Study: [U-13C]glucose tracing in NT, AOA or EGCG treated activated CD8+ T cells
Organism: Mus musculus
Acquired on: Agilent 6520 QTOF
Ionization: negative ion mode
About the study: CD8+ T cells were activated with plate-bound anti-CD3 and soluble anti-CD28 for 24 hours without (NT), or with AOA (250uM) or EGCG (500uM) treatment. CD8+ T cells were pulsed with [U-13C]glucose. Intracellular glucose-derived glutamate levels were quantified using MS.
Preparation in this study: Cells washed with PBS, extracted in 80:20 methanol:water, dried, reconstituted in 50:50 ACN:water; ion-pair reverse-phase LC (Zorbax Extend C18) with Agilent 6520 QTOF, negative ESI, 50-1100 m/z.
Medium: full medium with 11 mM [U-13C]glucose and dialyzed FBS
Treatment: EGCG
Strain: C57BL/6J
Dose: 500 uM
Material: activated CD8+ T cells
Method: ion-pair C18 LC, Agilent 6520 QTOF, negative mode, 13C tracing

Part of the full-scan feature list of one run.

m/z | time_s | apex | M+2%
358.998 | 170 | 1.7e3 | -
299.002 | 170 | 1.6e3 | -
365.009 | 170 | 1.3e3 | -
473.000 | 170 | 1.1e3 | -
330.995 | 171 | 1.7e3 | -
231.000 | 171 | 1.1e3 | -
238.994 | 171 | 1.1e3 | -
264.995 | 171 | 2.2e3 | -
268.994 | 171 | 1.7e3 | -
389.003 | 171 | 1.4e3 | -
359.002 | 171 | 1.9e3 | -
246.997 | 171 | 1.6e3 | -
349.004 | 171 | 1.3e3 | -
384.999 | 171 | 1.3e3 | -
223.006 | 171 | 1.2e3 | -
347.000 | 171 | 1.2e3 | -
363.008 | 172 | 1.2e3 | -
170.991 | 172 | 1.1e3 | -
409.004 | 172 | 1.1e3 | -
463.010 | 172 | 1.1e3 | -
264.009 | 172 | 1.5e3 | -
285.000 | 172 | 1.5e3 | -
387.009 | 172 | 1.5e3 | -
371.004 | 172 | 1.3e3 | -
213.006 | 172 | 1.1e3 | -
378.997 | 173 | 1.7e3 | -
256.997 | 173 | 1.7e3 | -
441.003 | 173 | 1.5e3 | -
433.011 | 173 | 1.3e3 | -
425.004 | 173 | 1.2e3 | -
451.010 | 173 | 1.1e3 | -
280.997 | 173 | 1.9e3 | -
419.014 | 173 | 1.4e3 | -
299.008 | 173 | 1.3e3 | -
311.001 | 173 | 1.2e3 | -
102.027 | 173 | 2.0e3 | -
262.998 | 173 | 1.6e3 | -
407.002 | 173 | 1.4e3 | -
223.012 | 174 | 1.8e3 | -
191.006 | 174 | 1.3e3 | -
192.995 | 174 | 1.3e3 | -
101.933 | 174 | 1.1e3 | -
301.002 | 174 | 1.8e3 | -
423.003 | 174 | 1.6e3 | -
150.998 | 174 | 1.5e3 | -
228.995 | 174 | 1.4e3 | -
103.028 | 174 | 1.3e3 | -
213.000 | 174 | 1.3e3 | -
385.006 | 174 | 1.2e3 | -
242.996 | 174 | 1.2e3 | -
207.001 | 174 | 1.4e3 | -
367.005 | 174 | 1.3e3 | -
104.034 | 174 | 1.1e3 | -
101.023 | 174 | 4.1e3 | -
237.000 | 174 | 1.5e3 | -
437.004 | 174 | 1.4e3 | -
267.000 | 174 | 1.2e3 | -
341.006 | 175 | 2.2e3 | -
305.008 | 175 | 1.8e3 | -
433.009 | 175 | 1.4e3 | -
371.002 | 175 | 1.4e3 | -
148.026 | 175 | 2.7e3 | -
341.002 | 175 | 2.4e3 | -
268.996 | 175 | 2.2e3 | -
146.017 | 175 | 1.9e3 | -
230.999 | 175 | 1.5e3 | -
252.999 | 175 | 1.5e3 | -
234.998 | 175 | 1.5e3 | -
103.030 | 175 | 1.3e3 | -
383.011 | 175 | 1.3e3 | -
411.001 | 175 | 1.3e3 | -
377.004 | 175 | 1.6e3 | -
286.998 | 175 | 1.5e3 | -
363.003 | 175 | 1.4e3 | -
447.012 | 175 | 1.1e3 | -
337.008 | 175 | 1.9e3 | -
251.000 | 175 | 1.7e3 | -
289.003 | 175 | 1.5e3 | -
285.001 | 175 | 1.4e3 | -
220.998 | 175 | 1.4e3 | -
349.000 | 175 | 1.2e3 | -
321.004 | 176 | 1.7e3 | -
367.000 | 176 | 1.4e3 | -
255.014 | 176 | 1.3e3 | -
175.003 | 176 | 1.2e3 | -
413.005 | 176 | 1.2e3 | -
323.006 | 176 | 2.4e3 | -
234.995 | 176 | 1.6e3 | -
369.009 | 176 | 1.5e3 | -
236.997 | 176 | 1.4e3 | -
451.017 | 176 | 1.2e3 | -
283.002 | 176 | 1.5e3 | -
395.002 | 176 | 1.5e3 | -
401.011 | 176 | 1.4e3 | -
335.002 | 176 | 1.4e3 | -
244.994 | 177 | 2.6e3 | -
319.002 | 177 | 1.8e3 | -
313.002 | 177 | 1.5e3 | -
287.003 | 177 | 1.5e3 | -
353.017 | 177 | 1.5e3 | -
333.006 | 177 | 1.7e3 | -
403.009 | 177 | 1.4e3 | -
311.005 | 177 | 1.3e3 | -
299.004 | 177 | 1.7e3 | -
315.006 | 177 | 1.5e3 | -
409.000 | 177 | 1.3e3 | -
443.007 | 177 | 1.1e3 | -
415.010 | 178 | 1.4e3 | -
449.007 | 178 | 1.3e3 | -
238.997 | 178 | 1.3e3 | -
192.998 | 178 | 1.2e3 | -
213.002 | 178 | 1.7e3 | -
279.060 | 178 | 3.9e3 | -
268.994 | 178 | 1.8e3 | -
367.005 | 178 | 1.5e3 | -
371.007 | 178 | 1.5e3 | -
274.996 | 178 | 1.5e3 | -
381.001 | 178 | 1.5e3 | -
389.004 | 178 | 1.4e3 | -
253.000 | 178 | 1.4e3 | -
89.005 | 178 | 1.1e3 | -
360.997 | 178 | 2.3e3 | -
289.004 | 178 | 1.5e3 | -
383.013 | 178 | 1.3e3 | -
397.007 | 178 | 1.3e3 | -
391.001 | 179 | 2.1e3 | -
278.994 | 179 | 1.7e3 | -
264.012 | 179 | 1.3e3 | -
264.998 | 179 | 2.0e3 | -
230.998 | 179 | 2.0e3 | -
301.004 | 179 | 1.7e3 | -
263.000 | 179 | 1.7e3 | -
207.005 | 179 | 1.5e3 | -
451.009 | 179 | 1.4e3 | -
224.998 | 179 | 1.8e3 | -
435.007 | 179 | 1.5e3 | -
303.003 | 179 | 1.4e3 | -
213.005 | 180 | 1.5e3 | -
103.030 | 180 | 1.3e3 | -
311.001 | 180 | 1.3e3 | -
249.980 | 180 | 1.1e3 | -
315.001 | 180 | 1.5e3 | -
255.015 | 180 | 1.3e3 | -
397.001 | 180 | 1.3e3 | -
319.002 | 180 | 1.9e3 | -
295.005 | 180 | 1.7e3 | -
305.008 | 180 | 1.6e3 | -
445.006 | 180 | 1.3e3 | -
473.006 | 180 | 1.2e3 | -
419.010 | 181 | 1.8e3 | -
286.999 | 181 | 1.7e3 | -
431.006 | 181 | 1.5e3 | -
299.000 | 181 | 1.5e3 | -
407.001 | 181 | 1.4e3 | -
481.004 | 181 | 1.2e3 | -
159.008 | 181 | 1.5e3 | -
407.004 | 181 | 1.4e3 | -
220.996 | 181 | 1.4e3 | -
429.005 | 181 | 1.1e3 | -
268.997 | 181 | 2.4e3 | -
283.005 | 181 | 1.6e3 | -
303.006 | 181 | 1.4e3 | -
505.004 | 181 | 1.2e3 | -
443.006 | 181 | 1.1e3 | -
393.002 | 182 | 2.0e3 | -
403.006 | 182 | 1.6e3 | -
185.998 | 182 | 1.4e3 | -
246.999 | 182 | 1.7e3 | -
389.001 | 182 | 1.6e3 | -
242.993 | 182 | 1.4e3 | -
238.997 | 182 | 1.4e3 | -
411.000 | 182 | 1.3e3 | -
371.001 | 182 | 1.6e3 | -
223.012 | 182 | 1.5e3 | -
326.999 | 183 | 1.9e3 | -
475.005 | 183 | 1.2e3 | -
301.000 | 183 | 1.9e3 | -
379.000 | 183 | 1.7e3 | -
328.997 | 183 | 1.7e3 | -
262.997 | 183 | 1.5e3 | -
365.007 | 183 | 1.5e3 | -
213.004 | 183 | 1.9e3 | -
347.001 | 183 | 1.4e3 | -
383.012 | 183 | 1.3e3 | -
469.009 | 183 | 1.3e3 | -
365.012 | 183 | 1.2e3 | -
343.002 | 183 | 2.3e3 | -
405.010 | 183 | 2.0e3 | -
330.997 | 183 | 1.7e3 | -
421.008 | 183 | 1.5e3 | -
399.009 | 183 | 1.5e3 | -
467.007 | 183 | 1.2e3 | -
425.003 | 184 | 1.2e3 | -
237.000 | 184 | 1.2e3 | -
321.005 | 184 | 1.9e3 | -
294.997 | 184 | 1.8e3 | -
439.007 | 184 | 1.7e3 | -
393.005 | 184 | 1.5e3 | -
394.998 | 184 | 1.4e3 | -
303.002 | 185 | 1.4e3 | -
292.998 | 185 | 1.3e3 | -
280.998 | 185 | 1.9e3 | -
451.012 | 185 | 1.5e3 | -
159.009 | 185 | 1.4e3 | -
186.997 | 185 | 1.1e3 | -
385.004 | 185 | 1.7e3 | -
369.008 | 185 | 1.4e3 | -
255.008 | 185 | 1.3e3 | -
383.008 | 185 | 1.7e3 | -
491.004 | 185 | 1.2e3 | -
361.000 | 186 | 2.5e3 | -
236.995 | 186 | 1.8e3 | -
363.005 | 186 | 1.5e3 | -
278.992 | 186 | 1.8e3 | -
367.007 | 186 | 1.6e3 | -
263.000 | 186 | 1.6e3 | -
271.008 | 186 | 1.4e3 | -
359.002 | 186 | 1.8e3 | -
220.998 | 186 | 1.5e3 | -
473.004 | 186 | 1.3e3 | -
233.005 | 186 | 1.2e3 | -
395.001 | 186 | 1.6e3 | -
234.998 | 186 | 1.6e3 | -
264.996 | 187 | 2.0e3 | -
423.004 | 187 | 1.8e3 | -
401.006 | 187 | 1.6e3 | -
303.007 | 187 | 1.4e3 | -
218.993 | 187 | 2.3e3 | -
287.003 | 187 | 1.8e3 | -
328.999 | 187 | 1.4e3 | -
411.002 | 187 | 1.2e3 | -
294.997 | 187 | 1.7e3 | -
191.007 | 187 | 1.5e3 | -
337.010 | 188 | 1.8e3 | -
441.001 | 188 | 1.5e3 | -
267.003 | 188 | 1.2e3 | -
483.014 | 188 | 1.2e3 | -
481.008 | 188 | 1.2e3 | -
333.006 | 188 | 1.9e3 | -
417.008 | 188 | 1.7e3 | -
295.003 | 188 | 1.6e3 | -
285.003 | 188 | 1.4e3 | -
531.009 | 188 | 1.2e3 | -
443.009 | 188 | 1.2e3 | -
186.994 | 188 | 1.1e3 | -
360.177 | 188 | 3.1e3 | -
267.110 | 188 | 2.2e3 | -
330.077 | 189 | 2.9e3 | -
345.126 | 189 | 2.2e3 | -
247.002 | 189 | 1.6e3 | -
367.003 | 189 | 1.4e3 | -
431.002 | 189 | 1.3e3 | -
256.999 | 189 | 1.9e3 | -
294.129 | 189 | 1.3e3 | -
255.015 | 189 | 1.3e3 | -
287.005 | 189 | 1.9e3 | -
280.996 | 189 | 1.9e3 | -
289.006 | 189 | 1.9e3 | -
242.999 | 189 | 1.1e3 | -
194.102 | 190 | 3.2e3 | -
277.139 | 190 | 1.5e3 | -
321.007 | 190 | 1.9e3 | -
239.002 | 190 | 1.4e3 | -
246.997 | 190 | 1.3e3 | -
425.006 | 190 | 1.2e3 | -
278.989 | 191 | 1.5e3 | -
473.009 | 191 | 1.3e3 | -
427.007 | 191 | 1.2e3 | -
133.006 | 191 | 1.3e3 | -
449.012 | 191 | 1.3e3 | -
201.001 | 191 | 1.1e3 | -
265.001 | 191 | 1.7e3 | -
234.996 | 191 | 1.6e3 | -
413.008 | 191 | 1.6e3 | -
441.004 | 191 | 1.3e3 | -
501.016 | 191 | 1.3e3 | -
114.994 | 192 | 2.3e3 | -
431.007 | 192 | 1.9e3 | -
443.006 | 192 | 1.2e3 | -
274.997 | 192 | 1.8e3 | -
191.007 | 192 | 1.6e3 | -
349.005 | 192 | 1.5e3 | -
363.008 | 192 | 1.5e3 | -
429.006 | 192 | 1.1e3 | -
455.007 | 192 | 1.9e3 | -
207.002 | 192 | 1.8e3 | -
347.004 | 192 | 1.5e3 | -
285.004 | 192 | 1.5e3 | -
503.005 | 192 | 1.2e3 | -
317.004 | 192 | 2.2e3 | -
191.009 | 192 | 1.9e3 | -
278.993 | 193 | 1.7e3 | -
127.003 | 193 | 1.7e3 | -
485.008 | 193 | 1.3e3 | -
317.007 | 193 | 2.1e3 | -
242.995 | 193 | 1.6e3 | -
205.008 | 193 | 1.2e3 | -
531.002 | 193 | 1.2e3 | -
251.005 | 193 | 2.1e3 | -
287.001 | 193 | 2.1e3 | -
103.030 | 193 | 1.5e3 | -
233.010 | 193 | 1.3e3 | -
495.012 | 193 | 1.2e3 | -
533.006 | 193 | 1.2e3 | -
405.010 | 193 | 2.4e3 | -
351.004 | 193 | 2.4e3 | -
395.004 | 193 | 2.0e3 | -
283.004 | 193 | 1.9e3 | -
192.996 | 193 | 1.7e3 | -
271.006 | 193 | 1.6e3 | -
499.014 | 193 | 1.1e3 | -
427.006 | 194 | 1.4e3 | -
213.001 | 194 | 1.8e3 | -
328.998 | 194 | 1.7e3 | -
161.043 | 194 | 1.2e3 | -
321.005 | 194 | 2.2e3 | -
437.010 | 194 | 2.0e3 | -
345.001 | 194 | 1.9e3 | -
417.005 | 194 | 1.7e3 | -
445.012 | 194 | 1.4e3 | -
279.061 | 195 | 3.2e3 | -
186.999 | 195 | 1.4e3 | -
493.012 | 195 | 1.2e3 | -
357.001 | 195 | 2.4e3 | -
295.003 | 195 | 2.3e3 | -
385.006 | 195 | 1.8e3 | -
515.018 | 195 | 1.1e3 | -
223.011 | 195 | 2.1e3 | -
151.003 | 195 | 1.2e3 | -
307.002 | 196 | 2.7e3 | -
197.807 | 196 | 2.2e3 | -
343.006 | 196 | 1.9e3 | -
205.008 | 196 | 1.4e3 | -
199.803 | 196 | 1.1e3 | -
537.017 | 196 | 1.1e3 | -
251.001 | 196 | 2.1e3 | -
311.002 | 196 | 1.5e3 | -
443.012 | 196 | 1.3e3 | -
367.006 | 196 | 1.8e3 | -
255.011 | 196 | 1.7e3 | -
487.010 | 196 | 1.6e3 | -
461.009 | 196 | 1.3e3 | -
491.009 | 196 | 1.3e3 | -
529.017 | 196 | 1.1e3 | -
453.007 | 197 | 1.5e3 | -
359.002 | 197 | 2.6e3 | -
319.003 | 197 | 2.5e3 | -
321.009 | 197 | 2.1e3 | -
473.010 | 197 | 1.7e3 | -
531.001 | 197 | 1.4e3 | -
495.013 | 197 | 1.3e3 | -
291.006 | 197 | 4.2e3 | -
207.004 | 197 | 2.0e3 | -
303.004 | 197 | 1.9e3 | -
365.011 | 197 | 1.8e3 | -
441.004 | 197 | 1.6e3 | -
92.995 | 197 | 1.6e3 | -
497.016 | 197 | 1.4e3 | -
170.995 | 197 | 1.3e3 | -
527.017 | 197 | 1.2e3 | -
230.996 | 197 | 2.1e3 | -
469.013 | 197 | 1.6e3 | -
150.999 | 197 | 1.6e3 | -
196.022 | 197 | 1.2e3 | -
251.002 | 197 | 2.2e3 | -
175.006 | 197 | 1.6e3 | -
481.004 | 198 | 1.5e3 | -
517.013 | 198 | 1.2e3 | -
228.997 | 198 | 2.2e3 | -
223.012 | 198 | 2.1e3 | -
237.000 | 198 | 1.8e3 | -
345.005 | 198 | 1.8e3 | -
487.015 | 198 | 1.5e3 | -
159.042 | 198 | 1.4e3 | -
264.009 | 198 | 1.3e3 | -
301.007 | 198 | 2.4e3 | -
262.999 | 198 | 2.0e3 | -
580.995 | 198 | 1.1e3 | -
289.006 | 198 | 2.6e3 | -
213.005 | 198 | 2.3e3 | -
281.001 | 198 | 2.0e3 | -
415.013 | 198 | 2.0e3 | -
435.009 | 198 | 1.9e3 | -
431.011 | 198 | 1.6e3 | -
233.015 | 198 | 1.5e3 | -
217.020 | 198 | 1.1e3 | -
132.922 | 199 | 2.5e3 | -
315.010 | 199 | 2.0e3 | -
101.933 | 199 | 1.6e3 | -
142.993 | 199 | 1.5e3 | -
519.013 | 199 | 1.4e3 | -
477.012 | 199 | 1.2e3 | -
355.009 | 199 | 3.0e3 | -
311.001 | 199 | 1.7e3 | -
427.011 | 199 | 1.4e3 | -
151.003 | 199 | 1.3e3 | -
503.010 | 199 | 1.3e3 | -
511.011 | 199 | 1.3e3 | -
103.032 | 199 | 1.2e3 | -
215.002 | 199 | 1.2e3 | -
